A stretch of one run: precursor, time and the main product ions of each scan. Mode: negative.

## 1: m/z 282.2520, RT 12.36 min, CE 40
282.252/100  193.326/2  171.635/2  70.561/2  105.273/2  75.789/2  177.892/2  78.241/2

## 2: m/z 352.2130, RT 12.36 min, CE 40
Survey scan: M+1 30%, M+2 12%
235.122/100  193.159/91  221.155/80  99.080/70  98.024/62  266.212/60  59.013/54  86.021/37  122.928/36  333.916/35  285.157/32  136.089/31

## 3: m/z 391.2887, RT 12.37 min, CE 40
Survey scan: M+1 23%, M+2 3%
59.013/100

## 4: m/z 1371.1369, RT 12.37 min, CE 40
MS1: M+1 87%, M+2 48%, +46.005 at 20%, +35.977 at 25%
1239.041/100  984.745/78  983.744/32  1353.138/13  1238.049/10  131.089/8  1371.144/6

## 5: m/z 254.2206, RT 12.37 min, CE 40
254.221/100  129.453/5  199.638/5  243.901/4  51.524/4

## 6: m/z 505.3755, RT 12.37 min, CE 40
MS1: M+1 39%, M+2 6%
59.013/100  445.354/7  301.783/5

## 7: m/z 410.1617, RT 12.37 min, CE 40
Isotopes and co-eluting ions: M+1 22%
325.185/100  183.011/26  61.987/16  410.161/11  301.778/6  301.812/4

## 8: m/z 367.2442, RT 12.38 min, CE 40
301.808/100  341.821/88  61.987/83  79.957/81  155.056/78  97.107/74  335.110/73  151.964/73  52.008/66

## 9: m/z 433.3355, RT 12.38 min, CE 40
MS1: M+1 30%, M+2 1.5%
59.013/100

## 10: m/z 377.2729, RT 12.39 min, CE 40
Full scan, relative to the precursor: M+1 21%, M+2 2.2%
301.802/100  117.017/52  61.987/48  225.975/42  81.897/40  68.095/38  72.894/36

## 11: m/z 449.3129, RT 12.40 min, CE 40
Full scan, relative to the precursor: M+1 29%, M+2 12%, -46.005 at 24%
301.807/100  82.116/83  417.423/81  115.989/79  399.215/78

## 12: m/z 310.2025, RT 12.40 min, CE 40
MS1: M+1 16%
98.024/100  266.213/28  96.959/26  248.202/9  292.197/6  56.018/6  62.947/6  72.095/6  293.870/5  150.892/5

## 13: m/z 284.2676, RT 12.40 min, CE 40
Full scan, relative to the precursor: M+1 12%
284.267/100  284.231/3  284.304/2

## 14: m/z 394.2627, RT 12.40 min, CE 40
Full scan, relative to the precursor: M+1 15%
61.987/100  309.174/61  96.959/38  301.787/28  59.013/21  326.188/20  331.007/20  314.217/17  122.143/16  98.119/15

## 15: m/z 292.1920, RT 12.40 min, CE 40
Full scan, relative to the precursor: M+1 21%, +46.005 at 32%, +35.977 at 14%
193.159/100  61.987/59  248.202/37  136.089/36  98.024/32  292.194/27  235.122/20  193.812/10  247.777/10  207.012/10  121.942/9

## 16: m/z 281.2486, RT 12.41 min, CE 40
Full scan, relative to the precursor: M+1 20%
281.249/100  70.310/1

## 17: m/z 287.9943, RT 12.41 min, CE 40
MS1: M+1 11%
59.013/100  227.972/7  203.972/6  158.938/6

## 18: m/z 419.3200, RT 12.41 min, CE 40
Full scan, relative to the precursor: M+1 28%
59.013/100  381.389/37  325.723/34  61.987/33  119.119/33  301.807/32  122.854/29  392.366/29

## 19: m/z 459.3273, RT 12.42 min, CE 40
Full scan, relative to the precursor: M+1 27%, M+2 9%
459.326/100  301.803/10  135.829/7  216.265/7  244.277/6  423.136/5

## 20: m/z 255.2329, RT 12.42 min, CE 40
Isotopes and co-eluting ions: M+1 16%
255.233/100  255.169/1  255.313/1

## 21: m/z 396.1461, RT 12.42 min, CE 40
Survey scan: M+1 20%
311.169/100  183.011/30  61.987/13  396.145/10  301.787/8

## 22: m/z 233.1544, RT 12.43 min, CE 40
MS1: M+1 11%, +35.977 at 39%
233.154/100  59.013/3  63.131/3  128.717/3

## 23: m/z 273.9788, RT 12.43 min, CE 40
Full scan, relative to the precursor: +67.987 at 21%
59.013/100  217.110/35  203.973/33  158.938/27  229.989/12  260.969/9  228.982/9  116.928/8  99.925/8

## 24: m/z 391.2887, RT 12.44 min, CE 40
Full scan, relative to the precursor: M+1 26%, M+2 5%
59.013/100

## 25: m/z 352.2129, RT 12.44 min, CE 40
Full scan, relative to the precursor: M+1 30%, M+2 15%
266.213/100  235.122/97  221.155/84  59.013/56  193.159/56  99.081/38  98.024/33  301.800/33  255.012/28  87.042/27  136.088/27  313.328/25  86.024/24

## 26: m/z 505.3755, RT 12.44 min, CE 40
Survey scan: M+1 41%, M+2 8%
59.013/100  301.796/5  445.356/4

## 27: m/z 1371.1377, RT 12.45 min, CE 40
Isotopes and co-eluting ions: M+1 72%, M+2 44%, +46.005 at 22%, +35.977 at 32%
1239.041/100  984.745/81  983.742/33  1353.136/13  1238.047/12  131.089/9

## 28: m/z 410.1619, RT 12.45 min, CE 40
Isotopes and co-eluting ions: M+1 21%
325.184/100  183.010/28  61.987/18  410.165/16  301.799/5  187.855/5  75.912/4

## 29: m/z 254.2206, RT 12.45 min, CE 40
254.221/100  135.795/5  132.534/5  107.179/5  232.271/4

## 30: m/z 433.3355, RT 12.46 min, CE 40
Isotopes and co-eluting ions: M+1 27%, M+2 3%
59.013/100

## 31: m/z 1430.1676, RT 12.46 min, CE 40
983.742/100  1238.023/79  1316.015/41  1297.999/20  131.981/13  1426.533/12  363.087/12

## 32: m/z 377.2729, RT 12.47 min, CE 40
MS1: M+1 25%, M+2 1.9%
301.787/100  79.956/56  61.987/39  314.916/39  335.271/38  307.139/35  124.892/34  321.731/34

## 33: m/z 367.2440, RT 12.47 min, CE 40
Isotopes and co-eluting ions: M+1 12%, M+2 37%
301.787/100  96.959/66  115.073/51  294.921/45

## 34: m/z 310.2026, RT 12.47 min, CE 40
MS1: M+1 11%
98.024/100  96.959/22  266.212/15  301.778/10  248.202/9  251.144/5  253.947/5  92.892/5  53.968/5  83.890/4

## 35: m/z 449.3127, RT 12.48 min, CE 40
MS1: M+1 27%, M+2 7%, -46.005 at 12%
301.795/100  123.100/81  197.225/76  93.956/66

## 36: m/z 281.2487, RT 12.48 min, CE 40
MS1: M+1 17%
281.249/100  281.321/1  281.154/1

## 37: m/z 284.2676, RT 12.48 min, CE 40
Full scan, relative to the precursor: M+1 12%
284.268/100  85.991/2  237.735/2

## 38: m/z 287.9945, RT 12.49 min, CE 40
59.013/100  227.973/7  203.972/5  158.938/4

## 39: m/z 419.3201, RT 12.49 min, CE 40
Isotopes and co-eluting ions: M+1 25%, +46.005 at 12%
59.013/100  355.014/59  417.290/55  86.023/52  85.089/47

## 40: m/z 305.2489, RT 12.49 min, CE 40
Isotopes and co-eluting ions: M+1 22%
305.249/100  79.956/27  61.987/11  301.786/11  223.947/6

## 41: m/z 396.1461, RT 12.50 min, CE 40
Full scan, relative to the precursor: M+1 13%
311.169/100  183.011/25  61.987/14  396.146/13  301.805/10

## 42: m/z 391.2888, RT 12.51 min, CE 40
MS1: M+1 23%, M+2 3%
59.013/100

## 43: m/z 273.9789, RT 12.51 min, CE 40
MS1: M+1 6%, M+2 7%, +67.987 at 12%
59.013/100  203.973/40  217.111/35  158.938/34  229.988/22  116.927/13  99.925/10  79.078/8

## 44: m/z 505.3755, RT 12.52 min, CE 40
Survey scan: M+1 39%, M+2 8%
59.013/100  445.355/9  301.788/5

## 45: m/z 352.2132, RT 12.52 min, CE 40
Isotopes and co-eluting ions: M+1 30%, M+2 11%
266.213/100  235.121/84  221.155/78  193.160/76  59.013/75  301.801/59  99.081/44  98.024/37  246.050/30  327.120/25  59.983/21

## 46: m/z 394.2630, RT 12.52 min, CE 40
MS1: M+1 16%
61.987/100  309.174/73  59.013/43  96.959/37  312.171/29  301.778/28  301.814/25  329.910/19  168.865/18  77.065/18

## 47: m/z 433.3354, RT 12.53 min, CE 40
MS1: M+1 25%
59.013/100

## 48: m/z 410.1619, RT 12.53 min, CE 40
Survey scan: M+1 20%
325.184/100  183.011/30  61.987/11  410.161/10  301.784/7

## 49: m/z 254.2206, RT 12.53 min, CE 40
254.220/100  75.737/7  173.947/6  220.625/6  121.495/6  66.951/6  97.155/6

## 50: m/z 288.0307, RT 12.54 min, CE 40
59.013/100  203.972/7  227.973/7  158.938/5

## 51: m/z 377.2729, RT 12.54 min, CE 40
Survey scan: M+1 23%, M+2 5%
301.771/100  301.806/88  79.956/65  359.755/53

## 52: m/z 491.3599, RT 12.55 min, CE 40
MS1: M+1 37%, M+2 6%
301.782/100  447.396/54  225.903/52  316.880/51  59.988/48  93.109/47

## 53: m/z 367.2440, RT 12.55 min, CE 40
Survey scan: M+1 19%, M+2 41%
301.789/100  217.949/67  96.958/61  211.240/57  89.065/52  75.027/51

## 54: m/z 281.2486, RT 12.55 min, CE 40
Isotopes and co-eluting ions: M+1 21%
281.249/100  281.320/1  281.156/1

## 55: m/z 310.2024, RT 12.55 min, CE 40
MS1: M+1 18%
98.024/100  96.959/25  266.212/19  301.791/11  248.202/11  272.730/4  87.066/4

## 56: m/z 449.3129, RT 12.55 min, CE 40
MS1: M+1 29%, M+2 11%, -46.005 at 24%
209.981/100  92.069/92  87.071/78  178.106/77

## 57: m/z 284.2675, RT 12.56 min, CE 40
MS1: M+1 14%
284.268/100  262.771/2  124.063/2

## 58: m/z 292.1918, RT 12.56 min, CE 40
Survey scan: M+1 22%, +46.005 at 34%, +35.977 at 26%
193.159/100  248.201/63  61.987/59  136.088/50  292.196/36  98.024/28  59.013/28  235.121/21  218.972/11  153.074/10

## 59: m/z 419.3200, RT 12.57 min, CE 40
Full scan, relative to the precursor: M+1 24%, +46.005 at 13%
59.013/100  188.588/50  71.764/48  89.383/44  99.846/44  183.752/42  143.356/40  86.760/40  86.817/39  57.360/38

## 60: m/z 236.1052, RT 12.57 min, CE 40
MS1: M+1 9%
236.105/100  177.091/38  192.115/25  79.956/18  165.091/7  133.859/6  133.026/6  109.042/5

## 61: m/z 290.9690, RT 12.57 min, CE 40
61.987/100  79.956/16  59.013/5

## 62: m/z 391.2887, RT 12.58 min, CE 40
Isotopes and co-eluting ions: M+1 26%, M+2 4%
59.013/100

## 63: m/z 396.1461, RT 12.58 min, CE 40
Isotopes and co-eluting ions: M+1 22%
311.168/100  183.011/28  396.147/14  61.987/13  301.788/9

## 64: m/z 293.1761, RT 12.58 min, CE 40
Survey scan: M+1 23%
221.154/100  236.105/70  293.177/55  220.146/52  96.959/39  193.159/32  136.088/16  192.115/15  249.186/10  79.956/10  205.123/6  71.012/6  177.092/6

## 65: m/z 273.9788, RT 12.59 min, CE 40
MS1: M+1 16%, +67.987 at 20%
59.013/100  203.972/40  217.110/30  158.938/21  229.988/20  116.928/13  99.925/10  260.973/8  115.920/7  166.820/7  229.963/7  54.034/7

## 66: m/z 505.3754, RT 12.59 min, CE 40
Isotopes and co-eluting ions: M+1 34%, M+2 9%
59.013/100  445.352/7  301.783/5

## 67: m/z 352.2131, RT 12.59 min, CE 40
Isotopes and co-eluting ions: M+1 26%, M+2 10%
235.121/100  266.213/99  98.024/96  99.080/80  221.154/71  193.159/69  301.778/62  59.013/47  293.740/40  111.137/38  310.002/37  209.836/37  70.098/33

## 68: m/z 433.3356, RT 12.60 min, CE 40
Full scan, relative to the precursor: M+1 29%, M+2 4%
59.013/100

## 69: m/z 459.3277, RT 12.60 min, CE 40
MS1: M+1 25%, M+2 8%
459.327/100  301.787/14  105.949/7  148.115/6  86.943/6

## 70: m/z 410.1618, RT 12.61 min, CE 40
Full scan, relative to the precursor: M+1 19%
325.184/100  183.011/27  61.987/16  410.162/12  301.806/12  120.834/7  389.699/6  70.889/5  124.947/5

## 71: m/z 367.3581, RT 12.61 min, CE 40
367.358/100  301.791/10  96.959/7

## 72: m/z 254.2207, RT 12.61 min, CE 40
254.220/100  56.169/5  54.631/5

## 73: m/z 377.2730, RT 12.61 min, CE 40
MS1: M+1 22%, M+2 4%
115.920/100  301.784/58  158.975/51  266.033/31

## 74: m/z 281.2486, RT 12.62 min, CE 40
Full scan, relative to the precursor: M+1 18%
281.249/100  115.919/1

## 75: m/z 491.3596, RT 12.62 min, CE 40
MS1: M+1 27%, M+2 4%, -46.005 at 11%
301.785/100  77.635/58  83.639/52  281.781/50  154.072/47  79.656/46  69.281/45  74.150/45  76.531/42

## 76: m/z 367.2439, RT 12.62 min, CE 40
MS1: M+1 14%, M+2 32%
301.798/100  96.959/81  342.254/65  61.987/62  114.969/60

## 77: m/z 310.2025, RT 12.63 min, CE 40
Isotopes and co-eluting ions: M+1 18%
98.023/100  266.213/20  301.784/13  248.203/13  96.959/10  293.089/6  55.998/5  115.119/5  138.861/5  68.903/5

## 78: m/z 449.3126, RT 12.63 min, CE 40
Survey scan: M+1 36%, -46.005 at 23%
301.782/100  55.723/77  118.461/72  50.339/71  178.543/69  55.403/60

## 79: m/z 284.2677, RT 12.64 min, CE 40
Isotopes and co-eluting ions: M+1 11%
284.268/100  140.952/3  67.957/2  84.046/2

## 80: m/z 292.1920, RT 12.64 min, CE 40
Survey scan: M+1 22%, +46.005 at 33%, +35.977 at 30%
193.159/100  248.202/70  136.088/52  61.987/42  98.024/34  292.194/32  235.121/25  59.013/17  64.953/10  132.885/9

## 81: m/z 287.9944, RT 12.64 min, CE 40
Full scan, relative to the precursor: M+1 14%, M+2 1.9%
59.013/100  203.972/6  227.973/6  158.938/5

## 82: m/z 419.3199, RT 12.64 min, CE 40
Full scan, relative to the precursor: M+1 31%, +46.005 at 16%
59.013/100  301.801/53  138.007/35  249.833/35

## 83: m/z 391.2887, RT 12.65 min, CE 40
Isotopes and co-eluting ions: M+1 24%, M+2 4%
59.013/100

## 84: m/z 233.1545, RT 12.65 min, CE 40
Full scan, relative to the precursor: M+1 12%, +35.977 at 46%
233.154/100  97.585/4  123.858/4  97.593/3  78.566/3  118.720/3

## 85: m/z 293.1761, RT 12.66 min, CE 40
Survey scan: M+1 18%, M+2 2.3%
221.154/100  236.105/76  220.146/52  293.177/36  193.159/32  192.115/16  136.088/13  96.959/13  249.185/11  205.123/7  177.092/7  71.012/6  79.956/6

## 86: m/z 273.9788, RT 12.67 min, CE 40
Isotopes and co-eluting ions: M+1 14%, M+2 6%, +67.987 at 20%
59.013/100  203.973/44  158.938/24  229.989/19  217.110/14  116.927/10  99.925/8  228.981/8  115.920/8  260.974/8  185.963/6  142.085/6  230.025/5  166.001/5

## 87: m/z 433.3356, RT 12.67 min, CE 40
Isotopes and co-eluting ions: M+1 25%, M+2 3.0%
59.013/100

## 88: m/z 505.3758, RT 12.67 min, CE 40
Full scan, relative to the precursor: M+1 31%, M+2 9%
59.013/100  301.778/5  445.355/4

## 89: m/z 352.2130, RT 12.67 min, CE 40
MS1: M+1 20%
266.212/100  301.781/72  235.121/62  193.158/56  221.155/54  99.080/47  59.013/34  98.023/32  279.986/25  54.901/24  81.030/24  104.005/23  90.054/23  84.869/22

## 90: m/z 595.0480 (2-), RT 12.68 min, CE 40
115.920/100  158.975/88  301.791/23  900.612/19  116.614/17  358.547/16  503.195/15  100.933/15  139.301/15  387.170/14  100.203/13

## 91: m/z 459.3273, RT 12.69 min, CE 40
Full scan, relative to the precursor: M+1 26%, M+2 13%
459.327/100  301.801/13  346.096/9  145.062/7  282.890/7  353.032/7  139.889/6

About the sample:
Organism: Homo sapiens
MS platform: Thermo Q Exactive HF hybrid Orbitrap
Sample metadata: time: 4 days; strain: A549; material: A549 cells; treatment: mock infection (DMEM only)
Study: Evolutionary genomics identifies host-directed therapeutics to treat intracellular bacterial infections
